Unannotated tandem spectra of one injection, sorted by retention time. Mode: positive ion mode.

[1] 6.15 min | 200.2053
200.2045	100
144.1438	6
116.1093	6
102.0934	12
88.0775	18
74.0622	6

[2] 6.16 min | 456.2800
456.2788	100
453.7741	5
453.2724	6
451.2403	6
437.2434	6
407.2123	4
393.2191	10
349.1913	7
305.1622	6
191.1102	8
177.1164	4
147.0829	12
133.0884	9
89.0616	11

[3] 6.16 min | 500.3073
500.3061	100
497.7996	3
497.2970	3
495.2653	4
481.2724	6
437.2441	6
393.2178	4
349.1919	4
305.1637	3
177.1153	4
147.0829	4
144.0802	3
133.0885	9
89.0618	6

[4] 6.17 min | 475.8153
465.2564	27
451.2401	39
437.2456	62
393.2173	42
377.2019	18
349.1910	48
305.1625	41
261.1351	26
191.1091	36
177.1169	50
173.0994	19
147.0833	80
133.0883	100
89.0617	88

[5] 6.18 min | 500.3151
500.3128	100
497.3023	3
495.2747	4
481.2784	6
451.2472	3
437.2495	8
393.2244	4
349.1948	4
305.1684	3
177.1179	4
147.0857	4
144.0820	3
133.0903	12
89.0627	10

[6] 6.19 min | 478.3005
478.2991	100
475.7894	4
475.2917	5
451.2444	4
437.2504	12
421.2336	4
407.2205	3
393.2227	7
349.1963	6
305.1692	5
191.1126	4
147.0854	9
133.0901	11
89.0628	10

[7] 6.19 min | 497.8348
495.2739	34
481.2805	50
437.2506	50
407.2174	18
393.2243	35
349.1952	30
305.1648	26
191.1124	23
177.1184	53
173.1016	17
147.0851	29
144.0817	28
133.0901	100
89.0628	85

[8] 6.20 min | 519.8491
495.2711	26
481.2774	59
451.2462	15
437.2500	43
393.2236	26
349.1964	20
305.1684	16
184.0786	48
177.1172	57
166.0948	18
147.0860	28
144.0819	26
133.0896	100
89.0629	73

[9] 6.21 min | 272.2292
183.1792	5
123.1196	2
109.1031	12
95.0880	18
91.0609	5
90.0570	100
81.0713	10
71.0878	3

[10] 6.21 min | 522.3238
522.3217	100
519.8175	2
495.2739	3
481.2727	7
437.2479	5
393.2208	3
349.1944	5
316.1935	2
184.0780	18
177.1152	4
166.0951	3
147.0835	4
133.0896	8
89.0626	7

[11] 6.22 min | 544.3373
544.3356	11
274.2343	2
273.2323	18
272.2291	100
254.2183	2
184.1832	2
183.1789	11
165.1671	1
109.1036	3
95.0873	2
91.0603	3
90.0571	67
89.0618	1
85.1036	1

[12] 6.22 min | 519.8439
517.3671	48
495.2698	21
481.2776	49
451.2423	24
437.2480	27
393.2167	24
349.1887	18
221.1439	21
184.0770	100
177.1163	54
175.1033	18
147.0862	25
133.0899	38
89.0603	31

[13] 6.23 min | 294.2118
294.2112	100
286.2076	4
285.2104	4
284.1971	11
276.1972	4
270.1778	4
267.1902	11
266.1863	10
265.1779	4
243.1682	3
241.1548	3
223.1432	6
112.0405	21
81.9973	3

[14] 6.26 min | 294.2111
294.2110	100
285.1906	3
284.1982	4
268.1877	2
267.1896	4
266.1895	7
259.1602	3
235.0756	2
223.1417	2
112.0388	22

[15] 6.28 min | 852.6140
757.4846	6
583.4001	7
582.3980	34
581.3946	100
537.4036	6
493.4141	4
399.2253	10
329.1892	3
328.1862	17
316.1921	90
311.1790	3
311.1326	3
310.1757	17
272.2271	3

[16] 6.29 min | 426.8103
399.2260	14
329.1861	13
328.1859	73
311.1764	19
310.1745	96
302.2057	42
285.1982	15
284.1948	88
272.2278	13
267.1862	13
266.1842	100
241.1513	19
223.1415	23
90.0565	50

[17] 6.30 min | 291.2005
285.1975	13
284.1952	100
282.1771	12
267.1859	15
266.1843	95
264.1718	10
259.1639	12
254.2162	11
241.1504	19
225.1580	16
223.1410	36
217.0549	11
128.0038	14
109.9934	10

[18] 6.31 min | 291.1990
285.1978	10
284.1931	77
267.1853	18
266.1821	100
259.1610	13
243.1664	12
241.1494	23
225.1539	9
224.1395	12
223.1393	44
217.0504	9
142.9912	11
128.0039	18
81.9985	11

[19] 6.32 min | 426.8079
399.2186	11
329.1886	13
328.1826	74
311.1750	13
310.1714	93
302.2067	38
285.1948	9
284.1932	86
267.1867	17
266.1818	100
259.1612	10
241.1513	14
223.1393	17
90.0561	51

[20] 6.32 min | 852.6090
757.4806	7
583.4051	8
582.4016	33
581.3911	68
537.4023	5
493.4090	3
399.2219	7
329.1926	2
328.1842	13
316.1899	100
311.1772	3
311.1306	7
310.1729	13
272.2255	2

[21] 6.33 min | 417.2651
417.2646	100
399.2481	1
358.2473	1
357.2452	4
349.2397	1
339.2300	3
316.2376	4
315.2312	14
125.0217	3
121.1012	1
113.0599	1
110.0728	1
91.0546	1

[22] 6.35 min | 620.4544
558.0214	5
540.0112	20
477.9928	6
475.9985	5
455.9922	3
415.9755	2
413.9822	2
393.9743	4
351.2440	3
350.2413	22
349.2381	100
347.1273	2
295.2093	6
294.2067	37

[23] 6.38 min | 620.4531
558.0175	32
541.0110	12
540.0087	100
477.9929	40
475.9977	25
457.9869	7
455.9904	20
415.9752	13
413.9798	17
393.9719	18
351.9631	7
350.2401	19
349.2365	74
294.2063	34

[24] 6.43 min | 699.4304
699.4293	100
316.1867	3

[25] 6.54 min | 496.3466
496.3438	15
494.3232	29
493.3204	74
451.2367	12
407.2039	11
277.2197	9
233.1931	15
185.0795	9
184.0761	100
165.0934	9
133.0860	17
121.0667	16
104.1080	21
89.0612	12

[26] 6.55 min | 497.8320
495.3334	20
495.2733	31
451.2432	46
407.2168	58
363.1879	29
277.2243	46
233.1970	81
184.0788	69
177.1176	39
165.0955	42
147.0846	41
133.0896	91
121.0681	100
89.0620	66

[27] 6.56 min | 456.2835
456.2831	100
454.2773	5
453.7759	13
453.2737	19
451.2430	5
407.2162	4
277.2255	3
233.1960	8
177.1181	3
165.0957	5
147.0851	4
133.0896	10
121.0680	19
89.0621	7

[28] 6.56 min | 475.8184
451.2457	28
407.2169	27
363.1886	13
287.1560	10
277.2233	26
233.1968	58
177.1173	29
165.0959	36
147.0849	27
133.0895	66
121.0681	100
102.0704	11
93.0724	13
89.0622	55

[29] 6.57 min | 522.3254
522.3238	100
519.8176	10
519.3160	11
451.2434	4
407.2167	4
277.2238	5
233.1972	9
177.1174	6
165.0958	5
147.0849	4
133.0899	12
124.0846	3
121.0681	13
89.0622	9

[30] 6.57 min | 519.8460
451.2443	17
407.2169	19
277.2231	35
234.2003	17
233.1969	64
177.1170	34
165.0958	36
149.0996	16
147.0844	35
133.0898	72
124.0840	20
121.0679	100
102.0705	19
89.0624	70

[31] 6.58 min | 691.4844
321.2525	10
278.2285	20
277.2249	100
259.2135	11
234.2008	16
233.1973	87
209.1236	10
177.1178	33
165.0960	28
149.1003	12
147.0848	23
133.0898	84
121.0683	26
89.0624	44

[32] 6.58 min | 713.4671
713.8234	1
713.4676	100

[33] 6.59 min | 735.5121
321.2526	12
278.2286	21
277.2249	100
259.2139	12
234.2009	15
233.1974	81
177.1176	37
175.1024	10
165.0960	25
149.1004	10
147.0849	21
133.0898	90
121.0683	21
89.0623	46

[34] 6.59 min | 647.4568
321.2523	8
278.2286	21
277.2249	100
259.2137	9
234.2008	17
233.1974	96
209.1237	10
177.1177	29
165.0959	32
149.1005	12
147.0849	26
133.0898	76
121.0684	31
89.0624	46

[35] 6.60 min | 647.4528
321.2504	8
278.2267	21
277.2231	98
259.2118	9
234.1992	18
233.1957	100
209.1222	10
177.1168	26
165.0950	33
149.0995	13
147.0839	28
133.0889	77
121.0675	34
89.0618	49

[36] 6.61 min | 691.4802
321.2503	10
278.2267	20
277.2231	100
259.2122	10
234.1993	16
233.1958	88
209.1224	9
177.1167	33
165.0950	28
149.0997	11
147.0840	23
133.0890	82
121.0676	25
89.0619	46

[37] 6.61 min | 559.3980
278.2267	16
277.2232	79
259.2122	5
234.1994	18
233.1958	100
209.1224	11
177.1170	19
165.0950	40
163.1156	6
149.0995	11
147.0838	29
133.0889	57
121.0676	47
89.0619	42

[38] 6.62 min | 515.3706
403.2426	7
278.2265	14
277.2228	68
234.1990	18
233.1959	100
209.1221	13
177.1178	13
165.0948	45
149.0993	11
147.0838	31
133.0891	47
122.0708	7
121.0674	63
89.0617	38

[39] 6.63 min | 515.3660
278.2240	13
277.2204	61
234.1968	19
233.1935	100
209.1200	12
177.1161	12
165.0933	42
163.1141	7
149.0984	10
147.0823	31
133.0877	46
122.0697	7
121.0663	67
89.0610	41

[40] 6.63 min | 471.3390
359.2113	10
278.2246	11
277.2204	52
234.1965	17
233.1934	100
209.1200	12
177.1169	8
165.0933	57
149.0981	10
147.0826	36
133.0878	40
122.0700	10
121.0662	95
89.0609	41

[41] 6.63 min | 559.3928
278.2240	16
277.2206	76
234.1969	17
233.1935	100
209.1201	11
177.1155	19
165.0935	38
163.1140	6
149.0983	10
147.0826	29
135.0826	5
133.0876	57
121.0664	48
89.0609	43

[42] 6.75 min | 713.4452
713.4451	100
713.0845	1
712.7504	2

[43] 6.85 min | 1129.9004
361.3017	3
360.2985	26
359.2951	100
342.2878	4
341.2845	14
323.2742	5
263.2012	3
249.1854	3
245.2265	3
223.1697	3
195.1380	3
169.1223	3
163.1481	3
149.1326	3

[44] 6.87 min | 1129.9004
361.3010	4
360.2981	26
359.2949	100
342.2876	4
341.2838	15
323.2734	5
263.2007	3
249.1855	3
223.1700	3
195.1378	3
177.1638	3
169.1219	3
163.1484	3
149.1315	3

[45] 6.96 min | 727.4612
727.4610	100

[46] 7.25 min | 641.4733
607.3835	3
345.2280	3
344.2275	18
343.2218	100
323.2934	4
300.2630	3
299.2583	14
287.2763	4
281.2472	14
263.2356	4
253.2528	6
141.1277	7
135.1153	4
95.0848	3

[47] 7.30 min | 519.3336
519.3319	100
517.3401	3
516.3203	4
481.3637	3
405.1927	2
375.1975	2
343.2233	8
177.1127	3
133.0851	10
89.0602	5

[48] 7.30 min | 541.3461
541.3456	100
539.3464	3
538.3379	9
497.8186	3
481.3683	4
405.1935	4
343.2314	5
166.0894	5
144.0765	5
133.0842	6
122.0603	3
89.0606	5

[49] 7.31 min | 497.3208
497.3179	100
494.3091	4
221.1422	3
177.1115	6
144.0765	7
133.0841	7
90.9772	3
89.0594	7

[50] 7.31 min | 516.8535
343.2217	84
177.1114	34
133.0856	100
128.9521	26
89.0593	45

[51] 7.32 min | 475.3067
475.3056	100
472.7957	4
472.3058	5
391.2200	4
205.1227	4
177.1127	11
165.0916	12
144.0748	4
133.0858	8
89.0600	10

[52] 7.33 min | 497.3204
497.3202	100
494.3162	8
133.0877	8
128.9570	7
102.0667	5
89.0591	10

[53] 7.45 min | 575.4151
575.4135	100
535.2675	21
233.1899	4
128.9523	5
101.0595	4

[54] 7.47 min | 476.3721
476.3733	100
474.2260	3
458.3592	6
355.2654	3
231.2075	2
165.0913	3

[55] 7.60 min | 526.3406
526.3412	100
177.1135	3
133.0853	6
89.0589	3

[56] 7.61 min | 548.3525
548.3535	100
451.3529	8
144.0744	4
133.0847	4
89.0602	4

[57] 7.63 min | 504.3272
504.3242	100
502.3476	9
501.3546	16
177.1125	11
144.0768	8
133.0867	14

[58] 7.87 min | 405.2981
405.2979	100
403.2693	2
345.2338	3
338.2112	3
337.2053	24
320.2004	14
319.1945	32

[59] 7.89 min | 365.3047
338.2094	8
337.2059	60
321.1979	5
320.1982	16
319.1943	100
105.0712	7
95.0867	14
67.0563	6

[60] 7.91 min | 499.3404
499.3392	100
497.2811	8
482.3276	2
481.3315	3
441.2109	3
438.2935	1
379.2816	1
325.2083	1
140.0690	6

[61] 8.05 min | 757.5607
755.9469	11
755.4472	21
659.4484	5
404.2831	28
403.2814	100
399.2474	7
379.2669	6
378.2709	21
377.2660	84
128.9544	6

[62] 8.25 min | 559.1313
559.1312	100
358.0702	5
357.0657	12
355.0738	6
301.2121	11
301.0600	6
299.0622	4
287.0067	4
285.0125	5
283.0482	6
282.0549	4
225.0582	6
223.0644	9
207.0337	5

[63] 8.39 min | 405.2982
405.2982	100
361.3251	11
360.3242	29
340.2246	7
339.2198	18
322.2154	5
321.2128	31

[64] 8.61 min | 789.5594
789.5677	100
787.5576	10
415.2797	6
398.2818	3
397.2727	6
184.0731	20
177.1140	4
166.0891	3
133.0862	8
124.0794	3
117.0894	7

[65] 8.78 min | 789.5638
789.5648	100
433.2995	1
416.2883	2
415.2854	5
398.2754	1
397.2760	2
358.2822	1
357.2778	1
184.0729	5
177.1129	1
144.0798	1
133.0848	1
117.0894	1
89.0594	1

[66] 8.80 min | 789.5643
789.5646	100
787.5508	3
416.2786	1
415.2831	4
398.2768	1
397.2734	4
358.2802	1
357.2864	1
184.0741	3

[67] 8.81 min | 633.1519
633.1509	100
373.0957	3
358.0692	4
357.0700	10
356.0713	6
355.0677	6
301.0604	3
285.0107	2
283.0500	3
281.0534	2
268.9973	2
267.0007	2
225.0625	4
223.0647	4

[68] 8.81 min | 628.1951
371.0994	24
359.0299	14
357.0682	20
356.0705	35
355.0698	100
341.0193	22
299.0627	21
285.0092	25
282.0523	12
281.0511	27
266.9983	30
225.0424	15
223.0632	49
207.0331	12

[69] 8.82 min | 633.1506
633.1501	100
358.0655	4
357.0688	14
356.0685	5
355.0721	8
343.0159	3
301.0581	4
285.0102	4
283.0475	3
281.0501	3
269.0000	2
266.9991	3
225.0636	4
223.0636	5

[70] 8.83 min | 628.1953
625.3920	21
371.1005	20
359.0288	14
357.0705	21
356.0721	40
355.0698	100
341.0165	22
299.0613	27
285.0121	23
282.0526	15
281.0515	26
266.9988	25
225.0434	13
223.0634	56

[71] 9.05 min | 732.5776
714.4986	4
415.3042	24
414.3023	100
355.2654	4
339.2675	28
322.2562	4
321.2612	6
318.2047	5
229.1585	4
215.1767	5
211.1489	4
201.1658	5
184.8880	5
161.1337	4

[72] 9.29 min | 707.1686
707.1687	100
431.0840	2
371.1006	2
361.0284	3
358.0663	3
357.0702	10
356.0709	4
355.0677	5
300.0651	3
285.0097	3
268.0061	2
223.0618	3
207.0347	2
149.0453	3

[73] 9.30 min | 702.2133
430.0884	14
429.0861	22
372.1015	16
371.0993	34
359.0279	21
357.0652	18
356.0714	46
355.0693	100
341.0203	25
299.0613	27
281.0513	25
266.9984	24
225.0449	14
223.0632	38

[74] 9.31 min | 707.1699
707.1682	100
431.0890	3
361.0287	3
358.0785	2
357.0650	8
355.0689	4
343.0194	4
287.0001	2
283.0514	2
281.0533	2
225.0616	2
224.0639	2
223.0592	2
80.9474	2

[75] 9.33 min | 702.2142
431.0891	13
429.0883	30
371.1077	18
359.0286	21
357.0716	17
356.0703	30
355.0714	100
341.0182	19
299.0605	19
285.0083	15
281.0504	32
266.9993	13
223.0615	45
207.0294	12

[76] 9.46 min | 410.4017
230.2406	1
229.2357	15
228.2324	100
211.2235	2
210.2223	11
109.1020	1

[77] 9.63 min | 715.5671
715.5682	8
713.4431	40
655.4874	8
417.3211	22
416.3161	100
360.2946	11
359.2948	38
358.2841	17
357.2786	34
342.2845	10
341.2845	34
323.2747	20
163.1491	9
149.1314	11

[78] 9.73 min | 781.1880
781.1876	100
373.0989	6
371.1056	3
357.0683	15
356.0696	9
355.0724	11
343.0166	3
341.0185	4
299.0623	6
285.0099	3
283.0460	4
281.0552	3
224.0623	3
223.0637	4

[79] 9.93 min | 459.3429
459.3409	100
457.3589	2
430.3775	4
323.2500	2
250.1008	3
205.1278	2
184.8874	3

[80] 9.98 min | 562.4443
562.4463	100
560.5233	7
560.3805	3
560.1325	5
559.5184	14
559.4658	3
334.2333	3
320.2191	5
310.3098	11
309.3249	3
283.2821	3
282.2817	17
184.8869	4
80.9473	3

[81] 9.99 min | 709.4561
707.1685	28
693.5256	33
692.5219	77
674.4822	22
673.4785	50
652.4967	20
651.4915	22
436.2853	61
430.2960	28
420.2570	21
419.2542	100
355.2641	81
337.2562	25
309.2592	66

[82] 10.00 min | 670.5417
419.2536	12
415.3033	41
414.3010	100
340.2745	13
339.2681	42
321.2580	15
280.1980	6
231.1725	7
229.1604	8
215.1781	15
213.1628	6
201.1616	15
161.1335	8
158.0823	11

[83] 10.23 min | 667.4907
667.4899	100
664.6114	4
628.5012	14
627.4939	7
599.4451	5
598.4355	11
414.2992	5
356.2196	3
346.2423	3
345.2375	12
233.1889	3
216.9225	4

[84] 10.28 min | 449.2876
449.2881	100
187.0341	10
184.8846	6

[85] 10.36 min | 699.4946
699.4946	100
697.4766	6
612.4531	6
420.2610	9
419.2556	45
417.2388	14
371.1033	6
359.0278	6
355.0691	6
345.2388	32
344.2299	9
343.2249	17
341.0201	7

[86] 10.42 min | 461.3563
461.3570	100
299.0562	5
158.9697	4

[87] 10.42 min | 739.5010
737.5554	21
736.5515	27
703.5173	10
702.5176	33
701.5117	66
700.5002	8
699.4873	6
681.5400	8
680.5336	17
679.5333	29
420.2589	23
419.2537	100
397.2738	11
80.9487	7

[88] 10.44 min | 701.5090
701.5105	22
699.5061	3
646.3771	3
645.3685	9
421.2637	5
420.2583	23
419.2541	100
418.3221	1
417.3181	1
414.3005	2
355.0720	3
345.2336	2
328.2294	1
327.2261	6

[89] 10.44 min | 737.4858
737.4846	5
735.4861	3
703.5151	6
702.5126	28
701.5081	59
700.4904	6
699.4956	10
680.5295	13
679.5293	32
460.2815	4
420.2587	28
419.2533	100
397.2733	10
80.9482	9

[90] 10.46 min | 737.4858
703.5203	7
702.5107	27
701.5112	48
700.4957	19
699.4922	34
681.5280	4
680.5308	11
679.5311	22
677.5167	5
460.2819	13
420.2575	25
419.2541	100
397.2734	17
80.9475	8

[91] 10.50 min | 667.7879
667.7905	100
612.4581	13
605.4468	7
323.1979	5

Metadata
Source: Homo sapiens
Instrument: maXis
Preparation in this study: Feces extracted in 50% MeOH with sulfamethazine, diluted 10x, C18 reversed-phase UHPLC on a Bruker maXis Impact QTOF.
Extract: 50% methanol
Method: C18 RP-UHPLC, Bruker maXis Impact
Treatment: with buffer
Clinical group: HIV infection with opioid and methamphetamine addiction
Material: feces
Study: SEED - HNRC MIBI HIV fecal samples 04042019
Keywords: CMI, SEED, HIV, fecal, Human
